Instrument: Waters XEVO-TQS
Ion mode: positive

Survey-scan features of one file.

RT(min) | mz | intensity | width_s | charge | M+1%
0.47 | 202.908 | 6.0e6 | 22 | - | -
0.69 | 147.224 | 6.2e6 | 16 | - | -
0.74 | 146.520 | 8.3e6 | 38 | - | -
0.74 | 369.002 | 7.2e6 | 22 | - | -
0.90 | 332.071 | 1.3e8 | 13 | - | -
0.90 | 332.327 | 1.3e8 | 13 | - | -
0.90 | 332.007 | 1.3e8 | 13 | - | -
0.90 | 331.943 | 1.3e8 | 13 | - | -
0.90 | 331.879 | 1.3e8 | 13 | - | -
0.90 | 332.391 | 1.3e8 | 13 | - | -
0.90 | 332.135 | 1.3e8 | 9 | - | -
0.90 | 332.263 | 1.3e8 | 13 | - | -
0.90 | 332.199 | 1.3e8 | 9 | - | -
0.90 | 331.815 | 1.3e8 | 13 | - | -
0.90 | 331.751 | 1.2e8 | 9 | - | -
0.90 | 331.687 | 8.8e7 | 16 | - | -
0.90 | 306.917 | 7.1e7 | 13 | - | -
0.90 | 306.981 | 6.2e7 | 13 | - | -
0.90 | 307.045 | 5.9e7 | 13 | - | -
0.90 | 306.853 | 5.8e7 | 13 | - | -
0.90 | 306.725 | 5.5e7 | 13 | - | -
0.90 | 306.789 | 5.5e7 | 13 | - | -
0.90 | 157.465 | 5.3e7 | 13 | - | -
0.90 | 307.109 | 5.2e7 | 13 | - | -
0.90 | 306.661 | 5.2e7 | 13 | - | -
0.90 | 141.975 | 5.0e7 | 13 | - | -
0.90 | 306.597 | 4.9e7 | 13 | - | -
0.90 | 360.041 | 4.6e7 | 16 | - | -
0.90 | 307.173 | 4.5e7 | 13 | - | -
0.90 | 306.533 | 4.0e7 | 16 | - | -
0.90 | 141.719 | 4.0e7 | 13 | - | -
0.90 | 332.775 | 4.0e7 | 16 | - | -
0.90 | 359.913 | 3.9e7 | 9 | - | -
0.90 | 227.998 | 3.9e7 | 16 | - | -
0.90 | 306.469 | 3.8e7 | 16 | - | -
0.90 | 307.237 | 3.7e7 | 16 | - | -
0.90 | 141.655 | 3.5e7 | 13 | - | -
0.90 | 181.979 | 3.4e7 | 13 | - | -
0.90 | 228.126 | 3.3e7 | 19 | - | -
0.90 | 124.054 | 3.3e7 | 13 | - | -
